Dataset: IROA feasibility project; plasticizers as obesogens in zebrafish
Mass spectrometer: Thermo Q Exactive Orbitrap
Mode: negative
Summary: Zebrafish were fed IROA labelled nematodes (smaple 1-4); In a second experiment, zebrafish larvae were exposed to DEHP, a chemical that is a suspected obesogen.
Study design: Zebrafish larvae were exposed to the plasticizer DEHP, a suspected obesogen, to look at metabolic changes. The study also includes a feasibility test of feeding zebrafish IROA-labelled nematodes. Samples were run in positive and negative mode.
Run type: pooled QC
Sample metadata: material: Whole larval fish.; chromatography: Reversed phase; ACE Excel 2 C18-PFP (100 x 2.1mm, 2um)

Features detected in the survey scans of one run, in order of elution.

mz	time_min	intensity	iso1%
114.985	1.03	2.3e4	-
134.990	1.03	1.7e4	-
127.999	1.03	1.6e4	-
148.990	1.03	1.5e4	-
166.018	1.04	2.2e4	-
196.941	1.04	1.9e4	-
217.015	1.04	1.6e4	-
238.891	1.04	5.5e4	-
270.046	1.04	1.7e4	-
89.075	1.05	1.4e5	-
118.992	1.05	2.5e4	-
97.004	1.05	2.4e4	-
133.014	1.05	1.2e5	-
120.002	1.05	2.0e4	-
146.939	1.06	1.0e5	-
97.040	1.06	1.5e4	-
219.949	1.07	1.6e4	-
199.937	1.07	1.5e4	-
88.901	1.07	8.6e4	-
100.988	1.07	6.0e4	-
102.948	1.07	1.9e4	-
232.914	1.08	1.6e4	-
119.947	1.08	1.7e4	-
127.015	1.08	2.2e4	-
116.035	1.08	1.6e4	-
344.880	1.09	1.8e4	-
226.928	1.10	1.8e4	-
116.071	1.11	6.7e4	-
246.030	1.11	4.1e4	-
184.059	1.11	3.6e4	-
114.990	1.11	1.7e4	-
100.988	1.11	6.3e4	-
157.979	1.11	1.7e4	-
100.988	1.13	5.7e4	-
88.965	1.14	1.3e5	-
106.014	1.14	1.5e4	-
340.937	1.14	2.0e4	-
100.988	1.15	6.1e4	-
197.940	1.15	1.9e4	-
419.906	1.15	1.6e4	-
112.989	1.16	2.3e4	-
215.994	1.17	1.7e4	-
117.019	1.17	2.3e4	-
174.003	1.19	1.9e4	-
201.001	1.20	8.2e4	-
224.999	1.20	1.5e4	-
146.983	1.20	3.8e4	-
129.017	1.20	3.7e4	-
187.042	1.20	2.0e4	-
344.880	1.20	1.9e4	-
218.981	1.21	1.2e5	-
262.972	1.21	3.6e4	-
286.969	1.21	2.4e4	-
306.962	1.21	2.1e4	-
201.038	1.21	3.8e4	-
188.949	1.21	1.5e4	-
111.020	1.22	1.8e4	-
219.893	1.22	2.2e4	-
202.083	1.23	6.7e4	-
310.931	1.23	2.5e4	-
162.989	1.23	1.6e4	-
89.075	1.23	1.3e5	-
130.014	1.23	8.6e4	-
118.015	1.23	8.4e4	-
88.899	1.24	1.3e5	-
150.962	1.24	3.1e4	-
155.991	1.24	1.7e4	-
103.003	1.26	9.4e4	-
127.015	1.26	2.0e4	-
302.899	1.26	1.7e4	-
199.981	1.26	1.4e4	-
84.009	1.26	7.2e4	-
115.999	1.26	3.5e4	-
103.999	1.26	1.7e4	-
201.015	1.27	1.7e4	-
112.004	1.28	3.3e4	-
89.075	1.28	1.3e5	-
211.981	1.28	2.6e4	-
231.931	1.28	1.7e4	-
88.901	1.29	8.4e4	-
100.988	1.29	5.6e4	-
144.945	1.29	2.1e4	-
98.024	1.29	3.4e4	-
189.999	1.29	1.9e4	-
175.959	1.30	5.0e4	-
137.981	1.30	1.6e4	-
157.979	1.30	1.9e4	-
146.009	1.30	2.6e4	-
99.019	1.30	2.3e4	-
113.035	1.30	2.1e4	-
102.020	1.31	2.9e4	-
101.007	1.31	2.7e4	-
231.956	1.31	1.5e4	-
138.031	1.32	2.4e4	-
127.999	1.32	2.3e4	-
88.899	1.32	1.2e5	-
117.115	1.32	1.5e4	-
164.957	1.33	4.8e4	-
141.030	1.33	1.7e4	-
269.854	1.33	1.5e4	-
